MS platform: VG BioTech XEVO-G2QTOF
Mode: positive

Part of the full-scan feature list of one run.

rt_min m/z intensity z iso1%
12.79 341.898 3.3e2 - -
12.79 100.014 3.0e2 - -
12.79 453.783 2.9e2 - -
12.79 116.072 2.7e2 - -
12.79 153.994 4.9e2 - -
12.79 102.034 4.0e2 - -
12.79 250.863 3.8e2 - -
12.79 113.519 3.8e2 - -
12.79 200.036 3.7e2 - -
12.79 225.995 3.7e2 - -
12.79 494.804 3.5e2 - -
12.79 288.895 3.3e2 - -
12.79 132.033 2.7e2 - -
12.79 304.901 6.0e2 - -
12.79 313.906 5.7e2 - -
12.79 158.987 4.2e2 - -
12.79 167.013 3.6e2 - -
12.79 196.994 3.5e2 - -
12.79 341.917 2.9e2 - -
12.80 138.976 3.9e2 - -
12.80 179.996 3.5e2 - -
12.80 149.953 2.9e2 - -
12.80 117.959 2.7e2 - -
12.80 301.909 5.0e2 - -
12.80 203.971 4.2e2 - -
12.80 297.896 3.1e2 - -
12.80 200.993 2.8e2 - -
12.80 138.995 4.7e2 - -
12.80 148.971 6.4e2 - -
12.80 271.895 6.1e2 - -
12.80 291.885 4.1e2 - -
12.80 341.924 3.4e2 - -
12.80 341.904 2.9e2 - -
12.81 271.890 5.7e2 - -
12.81 200.974 3.3e2 - -
12.81 230.869 2.7e2 - -
12.81 145.929 4.9e2 - -
12.81 313.904 3.4e2 - -
12.81 272.889 4.3e2 - -
12.81 145.984 3.6e2 - -
12.81 204.968 3.2e2 - -
12.81 200.991 3.5e2 - -
12.81 285.894 2.7e2 - -
12.81 258.862 3.0e2 - -
12.81 301.886 2.9e2 - -
12.81 167.996 2.9e2 - -
12.81 153.012 2.8e2 - -
12.81 165.982 2.8e2 - -
12.81 300.891 4.5e2 - -
12.81 172.978 2.7e2 - -
12.82 241.884 3.9e2 - -
12.82 138.994 5.5e2 - -
12.82 179.999 3.6e2 - -
12.82 172.956 2.7e2 - -
12.82 299.914 3.3e2 - -
12.82 153.982 6.1e2 - -
12.82 108.962 3.9e2 - -
12.83 227.981 3.4e2 - -
12.83 125.964 3.4e2 - -
12.83 258.894 3.3e2 - -
12.83 130.008 3.6e2 - -
12.83 241.887 3.5e2 - -
12.83 117.935 3.3e2 - -
12.83 301.890 4.2e2 - -
12.83 149.993 3.1e2 - -
12.83 259.892 2.8e2 - -
12.83 246.860 2.7e2 - -
12.83 114.966 2.6e2 - -
12.84 170.468 5.1e2 - -
12.84 299.908 4.9e2 - -
12.84 145.929 4.9e2 - -
12.84 160.966 3.1e2 - -
12.84 152.998 2.8e2 - -
12.84 199.974 5.3e2 - -
12.84 170.470 5.4e2 - -
12.84 148.475 3.1e2 - -
12.84 276.895 2.7e2 - -
12.84 146.974 4.5e2 - -
12.84 168.002 3.5e2 - -
12.85 108.959 2.6e2 - -
12.85 271.894 4.6e2 - -
12.85 304.888 3.6e2 - -
12.85 141.986 5.6e2 - -
12.85 160.962 2.8e2 - -
12.85 130.010 3.8e2 - -
12.85 153.959 3.5e2 - -
12.85 341.925 4.0e2 - -
12.85 155.994 3.6e2 - -
12.85 127.458 3.2e2 - -
12.85 145.986 3.1e2 - -
12.85 117.933 2.8e2 - -
12.85 206.436 2.8e2 - -
12.86 187.959 4.6e2 - -
12.86 201.005 3.4e2 - -
12.86 187.955 2.9e2 - -
12.86 304.894 4.2e2 - -
12.86 246.866 2.9e2 - -
12.86 241.885 4.5e2 - -
12.86 301.897 3.6e2 - -
12.86 176.973 3.6e2 - -
